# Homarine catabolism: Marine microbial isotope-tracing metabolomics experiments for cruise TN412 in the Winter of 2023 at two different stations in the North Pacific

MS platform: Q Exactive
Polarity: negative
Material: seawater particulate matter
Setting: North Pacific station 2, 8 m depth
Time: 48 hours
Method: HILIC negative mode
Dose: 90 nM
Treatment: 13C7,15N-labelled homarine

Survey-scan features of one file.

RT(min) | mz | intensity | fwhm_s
17.48 | 170.047 | 4.4e4 | 14
17.51 | 76.987 | 2.9e5 | 4
17.52 | 78.918 | 4.1e4 | 52
17.57 | 178.073 | 3.9e4 | 13
17.59 | 117.020 | 6.1e4 | 9
17.60 | 61.004 | 7.1e4 | 25
17.60 | 239.105 | 4.0e4 | 7
17.67 | 99.925 | 7.3e4 | 19
17.67 | 257.922 | 4.6e4 | 21
17.67 | 258.944 | 4.0e4 | 8
17.68 | 134.894 | 5.4e4 | 11
17.68 | 119.043 | 4.8e4 | 14
17.70 | 194.906 | 1.2e5 | 21
17.71 | 114.933 | 8.2e4 | 18
17.73 | 117.928 | 1.7e5 | 22
17.73 | 131.043 | 5.0e4 | 14
17.73 | 119.048 | 4.5e4 | 70
17.73 | 215.094 | 4.2e4 | 7
17.73 | 255.100 | 4.2e4 | 13
17.74 | 249.970 | 5.7e4 | 48
17.74 | 199.074 | 4.4e4 | 17
17.74 | 219.088 | 4.3e4 | 34
17.74 | 151.039 | 4.1e4 | 16
17.74 | 237.124 | 4.0e4 | 12
17.76 | 76.987 | 3.1e5 | 7
17.76 | 85.040 | 5.7e4 | 14
17.76 | 116.034 | 5.1e4 | 69
17.76 | 123.030 | 4.9e4 | 18
17.78 | 112.936 | 5.8e4 | 4
17.79 | 226.073 | 5.7e4 | 23
17.79 | 188.094 | 5.4e4 | 42
17.79 | 232.084 | 4.5e4 | 21
17.79 | 115.050 | 4.4e4 | 35
17.79 | 190.062 | 4.3e4 | 22
17.81 | 61.002 | 1.7e5 | 8
17.82 | 241.084 | 4.1e4 | 34
17.84 | 61.036 | 7.0e4 | 17
17.85 | 76.990 | 4.3e5 | 33
17.85 | 211.074 | 4.6e4 | 10
17.85 | 211.945 | 4.3e4 | 5
17.85 | 246.100 | 4.1e4 | 7
17.87 | 61.004 | 5.7e4 | 12
17.87 | 146.046 | 5.5e4 | 21
17.90 | 61.017 | 4.4e5 | 7
17.90 | 180.958 | 1.1e5 | 49
17.90 | 149.962 | 4.6e4 | 29
17.91 | 218.105 | 5.3e4 | 16
17.91 | 142.962 | 5.2e4 | 101
17.93 | 115.014 | 4.5e4 | 7
17.93 | 118.004 | 4.3e4 | 29
17.96 | 255.100 | 4.0e4 | 10
17.98 | 214.081 | 1.1e5 | 11
17.99 | 61.017 | 2.9e5 | 11
18.04 | 110.035 | 4.3e5 | 29
18.04 | 76.987 | 2.8e5 | 7
18.04 | 155.045 | 4.6e4 | 10
18.04 | 71.013 | 4.4e4 | 65
18.05 | 118.040 | 3.9e5 | 12
18.05 | 237.089 | 5.5e4 | 39
18.05 | 164.057 | 4.5e4 | 20
18.05 | 115.050 | 4.0e4 | 7
18.07 | 153.030 | 4.0e4 | 17
18.10 | 206.068 | 4.2e4 | 13
18.10 | 253.903 | 4.1e4 | 9
18.12 | 117.091 | 4.7e4 | 40
18.18 | 134.071 | 1.9e5 | 6
18.18 | 115.075 | 1.8e5 | 52
18.18 | 76.003 | 1.6e5 | 4
18.18 | 109.941 | 8.4e4 | 49
18.18 | 232.084 | 6.4e4 | 35
18.18 | 138.019 | 6.1e4 | 53
18.18 | 103.029 | 5.8e4 | 41
18.18 | 164.065 | 5.2e4 | 17
18.18 | 168.041 | 5.0e4 | 26
18.18 | 68.024 | 4.9e4 | 8
18.18 | 123.067 | 4.8e4 | 5
18.18 | 153.066 | 4.6e4 | 7
18.18 | 78.918 | 4.4e4 | 55
18.18 | 110.037 | 4.3e4 | 11
18.18 | 222.930 | 4.2e4 | 31
18.18 | 139.062 | 4.0e4 | 11
18.19 | 213.089 | 8.5e4 | 8
18.19 | 146.046 | 4.9e4 | 17
18.19 | 93.020 | 4.4e4 | 7
18.19 | 158.055 | 4.3e4 | 32
18.21 | 99.055 | 4.7e4 | 12
18.21 | 83.032 | 4.5e4 | 16
18.22 | 61.027 | 6.9e4 | 34
18.24 | 133.984 | 1.6e5 | 239
18.24 | 184.938 | 9.1e4 | 15
18.24 | 265.910 | 4.7e4 | 46
18.24 | 239.105 | 4.2e4 | 50
18.24 | 257.948 | 4.2e4 | 30
18.26 | 322.919 | 5.4e4 | 29
18.26 | 173.977 | 5.0e4 | 162
18.27 | 222.915 | 4.7e4 | 18
18.27 | 215.094 | 4.1e4 | 18
18.29 | 76.990 | 4.3e5 | 56
18.29 | 146.035 | 2.1e5 | 13
18.29 | 146.071 | 2.0e5 | 7
18.29 | 174.067 | 1.4e5 | 18
18.29 | 117.020 | 1.1e5 | 7
18.29 | 115.029 | 1.1e5 | 13
18.29 | 210.078 | 8.8e4 | 7
18.29 | 190.062 | 6.5e4 | 8
18.29 | 185.046 | 6.5e4 | 25
18.29 | 206.068 | 5.9e4 | 12
18.29 | 132.039 | 5.3e4 | 32
18.29 | 85.003 | 5.2e4 | 32
18.29 | 217.073 | 5.0e4 | 6
18.29 | 192.077 | 5.0e4 | 11
18.29 | 170.047 | 4.9e4 | 27
18.29 | 92.013 | 4.8e4 | 30
18.29 | 119.048 | 4.6e4 | 20
18.29 | 230.068 | 4.6e4 | 7
18.29 | 137.071 | 4.3e4 | 15
18.30 | 61.017 | 2.3e5 | 12
18.30 | 188.057 | 9.3e4 | 7
18.30 | 121.029 | 8.5e4 | 82
18.30 | 225.089 | 8.0e4 | 21
18.30 | 182.047 | 5.6e4 | 16
18.30 | 226.073 | 4.7e4 | 38
18.32 | 128.034 | 4.6e4 | 53
18.32 | 136.014 | 3.9e4 | 14
18.33 | 296.898 | 4.8e4 | 9
18.33 | 174.042 | 4.0e4 | 10
18.33 | 93.020 | 3.9e4 | 9
18.35 | 214.081 | 1.2e5 | 48
18.35 | 61.036 | 7.4e4 | 40
18.36 | 137.940 | 1.5e5 | 69
18.36 | 61.004 | 7.7e4 | 7
18.36 | 96.032 | 4.5e4 | 36
18.36 | 176.065 | 4.0e4 | 8
18.41 | 76.987 | 4.0e5 | 4
18.41 | 117.020 | 1.1e5 | 10
18.43 | 135.038 | 4.8e4 | 27
18.44 | 261.913 | 4.6e4 | 14
18.44 | 168.077 | 3.9e4 | 31
18.47 | 61.001 | 1.9e5 | 4
18.47 | 237.089 | 4.5e4 | 31
18.47 | 192.077 | 3.9e4 | 13
18.49 | 123.038 | 4.8e4 | 38
18.49 | 96.019 | 4.6e4 | 7
18.49 | 124.039 | 3.9e4 | 7
18.54 | 242.105 | 4.2e4 | 23
18.57 | 211.912 | 4.1e4 | 24
18.58 | 61.017 | 2.1e5 | 12
18.58 | 203.057 | 5.9e4 | 38
18.60 | 215.009 | 5.7e4 | 50
18.61 | 172.070 | 4.9e4 | 45
18.63 | 168.041 | 5.6e4 | 14
18.63 | 83.032 | 4.9e4 | 15
18.63 | 156.041 | 4.8e4 | 10
18.63 | 99.055 | 4.5e4 | 49
18.63 | 207.953 | 4.4e4 | 45
18.63 | 124.014 | 4.2e4 | 17
18.63 | 80.024 | 4.0e4 | 10
18.64 | 61.017 | 4.2e5 | 18
18.64 | 61.001 | 1.3e5 | 6
18.64 | 151.070 | 3.9e4 | 17
18.66 | 153.030 | 4.1e4 | 43
18.69 | 162.030 | 5.5e4 | 39
18.69 | 108.032 | 4.3e4 | 21
18.69 | 146.046 | 4.2e4 | 28
18.69 | 217.084 | 3.9e4 | 10
18.71 | 220.084 | 4.9e4 | 16
18.71 | 127.014 | 4.7e4 | 26
18.71 | 92.026 | 4.2e4 | 17
18.71 | 102.055 | 4.1e4 | 60
18.71 | 112.051 | 4.1e4 | 12
18.71 | 142.962 | 3.9e4 | 15
18.71 | 178.073 | 3.9e4 | 19
18.72 | 115.050 | 5.1e4 | 23
18.72 | 199.073 | 5.0e4 | 65
18.74 | 149.082 | 3.9e4 | 19
18.75 | 214.081 | 8.9e4 | 16
18.75 | 88.003 | 4.1e4 | 10
18.77 | 243.100 | 6.1e4 | 5
18.77 | 139.062 | 4.4e4 | 33
18.78 | 134.981 | 1.8e5 | 132
18.82 | 61.017 | 4.3e5 | 5
18.82 | 61.003 | 8.1e4 | 9
18.83 | 222.930 | 5.0e4 | 33
18.85 | 237.124 | 4.2e4 | 13
18.85 | 242.105 | 4.2e4 | 8
18.86 | 123.038 | 4.5e4 | 20
18.86 | 220.084 | 4.0e4 | 9
18.86 | 274.909 | 3.9e4 | 15
18.91 | 172.976 | 1.6e5 | 400
18.91 | 61.036 | 8.6e4 | 53
18.91 | 167.057 | 5.4e4 | 48
18.91 | 208.950 | 5.3e4 | 137
18.91 | 66.017 | 4.9e4 | 7
18.91 | 151.070 | 4.4e4 | 35
18.91 | 141.965 | 4.3e4 | 30
18.91 | 61.037 | 4.1e4 | 10
18.97 | 119.043 | 4.8e4 | 7
18.99 | 229.084 | 5.7e4 | 103
19.03 | 210.059 | 9.5e4 | 14
19.03 | 114.933 | 5.0e4 | 67
19.03 | 168.041 | 4.4e4 | 10
19.05 | 146.071 | 2.1e5 | 21
19.05 | 107.037 | 8.6e4 | 31
19.05 | 200.057 | 8.2e4 | 25
19.05 | 112.985 | 5.3e4 | 11
19.05 | 189.041 | 4.7e4 | 33
19.05 | 155.045 | 4.1e4 | 7
19.05 | 168.077 | 3.9e4 | 9
19.06 | 133.040 | 2.6e5 | 7
19.06 | 201.078 | 1.4e5 | 25
19.06 | 142.040 | 1.1e5 | 16
19.06 | 117.045 | 9.8e4 | 20
19.06 | 121.028 | 9.2e4 | 21
19.06 | 85.003 | 7.0e4 | 14
19.06 | 182.056 | 6.7e4 | 14
19.06 | 213.089 | 6.5e4 | 7
19.06 | 199.073 | 5.9e4 | 28
19.06 | 226.073 | 5.7e4 | 20
19.06 | 211.073 | 5.4e4 | 40
19.06 | 241.084 | 5.3e4 | 45
19.06 | 237.089 | 5.3e4 | 33
19.06 | 240.896 | 5.0e4 | 7
19.06 | 240.089 | 4.9e4 | 13
19.06 | 103.029 | 4.6e4 | 7
19.06 | 239.105 | 4.4e4 | 7
19.06 | 153.066 | 4.3e4 | 15
19.06 | 128.034 | 4.1e4 | 10
19.06 | 112.998 | 3.9e4 | 28
19.08 | 76.990 | 4.2e5 | 15
19.08 | 138.931 | 1.7e5 | 12
19.08 | 115.039 | 7.0e4 | 37
19.09 | 260.874 | 7.6e4 | 12
19.09 | 300.854 | 7.3e4 | 14
19.09 | 260.861 | 7.3e4 | 10
19.09 | 116.034 | 6.1e4 | 24
19.09 | 278.872 | 5.0e4 | 7
19.09 | 146.920 | 4.6e4 | 9
19.11 | 131.043 | 4.9e4 | 23
19.11 | 88.003 | 4.3e4 | 12
19.11 | 211.911 | 4.1e4 | 7
19.11 | 167.927 | 3.9e4 | 9
19.13 | 78.958 | 2.3e5 | 12
19.13 | 123.067 | 5.4e4 | 31
19.13 | 139.062 | 4.2e4 | 9
19.14 | 61.017 | 2.4e5 | 12
19.14 | 214.081 | 9.9e4 | 23
19.16 | 215.068 | 4.1e4 | 13
19.17 | 144.056 | 2.5e5 | 46
19.17 | 135.030 | 1.6e5 | 16
19.17 | 115.029 | 1.1e5 | 34
19.17 | 61.027 | 8.3e4 | 48
19.17 | 118.004 | 6.9e4 | 7
19.17 | 215.009 | 6.9e4 | 74
19.17 | 78.918 | 6.4e4 | 38
19.17 | 168.041 | 6.3e4 | 28
19.17 | 138.019 | 5.4e4 | 48
19.17 | 66.017 | 4.7e4 | 19
19.17 | 83.032 | 4.5e4 | 27
19.17 | 158.054 | 4.2e4 | 23
19.17 | 257.116 | 4.0e4 | 15
19.17 | 220.084 | 3.9e4 | 5
19.19 | 93.033 | 2.5e5 | 38
19.19 | 89.013 | 2.5e5 | 23
19.19 | 120.019 | 1.7e5 | 20
19.19 | 190.073 | 1.5e5 | 13
19.19 | 117.020 | 1.3e5 | 21
19.19 | 147.030 | 1.2e5 | 9
19.19 | 162.078 | 1.0e5 | 5
19.19 | 182.047 | 6.6e4 | 12
19.19 | 164.057 | 6.4e4 | 18
19.19 | 207.088 | 6.1e4 | 12
19.19 | 213.089 | 6.0e4 | 13
19.19 | 108.032 | 5.3e4 | 15
19.19 | 146.046 | 5.2e4 | 15
19.19 | 92.013 | 5.1e4 | 11
19.19 | 222.930 | 5.0e4 | 7
19.19 | 242.105 | 5.0e4 | 5
19.19 | 186.067 | 4.4e4 | 11
19.19 | 192.089 | 4.3e4 | 8
19.19 | 174.041 | 4.3e4 | 18
19.19 | 122.054 | 4.3e4 | 8
19.19 | 152.082 | 4.0e4 | 10
19.22 | 99.925 | 5.5e4 | 15
19.23 | 61.005 | 5.9e4 | 18
19.23 | 127.014 | 5.4e4 | 6
19.23 | 249.970 | 4.1e4 | 18
19.25 | 143.035 | 9.9e4 | 13
19.25 | 93.028 | 5.2e4 | 42
19.26 | 124.059 | 4.2e4 | 7
19.28 | 61.001 | 3.9e5 | 17
19.30 | 160.070 | 4.8e4 | 30
19.30 | 139.062 | 4.0e4 | 6
19.31 | 76.987 | 4.3e5 | 5
19.31 | 111.019 | 2.3e5 | 28
19.31 | 61.115 | 1.7e5 | 34
19.31 | 94.004 | 1.3e5 | 23
19.31 | 97.003 | 7.5e4 | 8
19.31 | 135.038 | 7.1e4 | 57
19.31 | 153.030 | 6.0e4 | 62
19.31 | 255.100 | 5.5e4 | 28
19.31 | 115.050 | 5.2e4 | 34
19.31 | 167.057 | 5.2e4 | 28
19.31 | 156.041 | 4.8e4 | 32
19.31 | 124.039 | 4.5e4 | 26
19.31 | 108.027 | 4.3e4 | 29
19.31 | 96.019 | 4.2e4 | 47
19.33 | 216.089 | 1.4e5 | 58
19.33 | 94.040 | 1.1e5 | 26
19.33 | 112.051 | 6.0e4 | 24
19.33 | 125.071 | 5.4e4 | 52
19.33 | 227.105 | 4.4e4 | 6
19.33 | 203.929 | 4.0e4 | 13
19.36 | 61.037 | 5.1e4 | 23
19.37 | 115.075 | 2.1e5 | 154
19.37 | 98.966 | 6.0e4 | 43
19.39 | 213.089 | 6.7e4 | 17
19.39 | 148.062 | 6.7e4 | 128
19.39 | 155.045 | 5.4e4 | 12
19.39 | 176.065 | 4.1e4 | 10
19.39 | 88.003 | 3.9e4 | 21
19.40 | 108.044 | 7.3e4 | 43
19.40 | 95.060 | 7.1e4 | 18
19.40 | 207.953 | 4.3e4 | 17
19.42 | 121.028 | 9.8e4 | 33
19.42 | 230.105 | 7.6e4 | 38
19.42 | 132.039 | 6.0e4 | 22
19.42 | 61.028 | 4.7e4 | 19
19.42 | 91.012 | 4.1e4 | 15
19.45 | 73.016 | 1.8e5 | 24
19.45 | 100.998 | 6.8e4 | 6
19.45 | 80.000 | 4.3e4 | 7
19.48 | 76.003 | 1.8e5 | 39
19.48 | 184.007 | 6.5e4 | 25
19.48 | 64.018 | 6.2e4 | 7
19.48 | 119.048 | 6.1e4 | 8
19.48 | 123.030 | 6.0e4 | 37
19.48 | 112.998 | 5.6e4 | 12
19.48 | 139.062 | 5.2e4 | 14
19.48 | 116.034 | 5.0e4 | 13
19.48 | 144.019 | 4.9e4 | 52
19.48 | 80.011 | 4.9e4 | 36
19.48 | 220.084 | 4.7e4 | 22
19.48 | 186.067 | 4.6e4 | 9
19.48 | 160.070 | 4.2e4 | 31
19.48 | 142.962 | 3.9e4 | 7
19.50 | 116.024 | 3.0e5 | 19
19.50 | 146.071 | 2.0e5 | 223
19.50 | 173.083 | 1.7e5 | 93
19.50 | 158.046 | 1.0e5 | 34
19.50 | 191.093 | 9.6e4 | 25
19.50 | 174.078 | 9.2e4 | 12
19.50 | 107.037 | 8.9e4 | 29
19.50 | 203.093 | 8.6e4 | 34
19.50 | 72.992 | 8.4e4 | 40
19.50 | 196.062 | 7.9e4 | 30
19.50 | 124.014 | 6.8e4 | 8
19.50 | 242.105 | 5.7e4 | 17
19.50 | 170.047 | 5.2e4 | 21
19.50 | 93.019 | 4.9e4 | 44
19.50 | 226.073 | 4.7e4 | 24
19.50 | 236.915 | 4.6e4 | 9
19.50 | 197.083 | 4.4e4 | 22
19.51 | 61.017 | 3.4e5 | 6
19.51 | 61.998 | 1.1e5 | 409
19.51 | 177.041 | 6.6e4 | 26
19.51 | 66.017 | 5.3e4 | 29
19.51 | 211.912 | 4.2e4 | 4
19.51 | 215.068 | 4.0e4 | 21
19.53 | 173.104 | 8.1e4 | 25
19.53 | 112.984 | 4.5e4 | 28
19.53 | 245.914 | 4.2e4 | 47
19.53 | 192.077 | 3.9e4 | 30
19.54 | 122.054 | 4.3e4 | 26
19.54 | 280.906 | 4.2e4 | 25
19.56 | 61.017 | 4.2e5 | 8
19.56 | 80.916 | 5.8e4 | 43
19.57 | 76.990 | 4.4e5 | 133
19.57 | 89.013 | 2.3e5 | 45
19.57 | 153.066 | 6.8e4 | 20
19.57 | 109.003 | 6.5e4 | 7
19.57 | 123.067 | 5.6e4 | 35
19.57 | 131.043 | 4.7e4 | 13
19.57 | 146.046 | 4.5e4 | 11
19.57 | 180.041 | 4.2e4 | 14
19.59 | 87.044 | 2.0e5 | 159
19.59 | 215.094 | 4.6e4 | 29
19.61 | 127.014 | 5.2e4 | 31
19.61 | 134.054 | 3.9e4 | 5
19.61 | 108.032 | 3.9e4 | 14
19.62 | 61.001 | 2.8e5 | 21
19.64 | 96.044 | 5.2e4 | 17
19.64 | 96.032 | 4.2e4 | 21
19.65 | 188.094 | 5.7e4 | 30
19.65 | 103.029 | 4.5e4 | 38
19.70 | 129.045 | 4.0e4 | 14
19.71 | 78.958 | 4.0e4 | 14
19.73 | 164.939 | 3.9e4 | 5
19.75 | 131.060 | 5.1e4 | 22
19.75 | 181.073 | 4.5e4 | 34
19.75 | 244.084 | 4.1e4 | 47
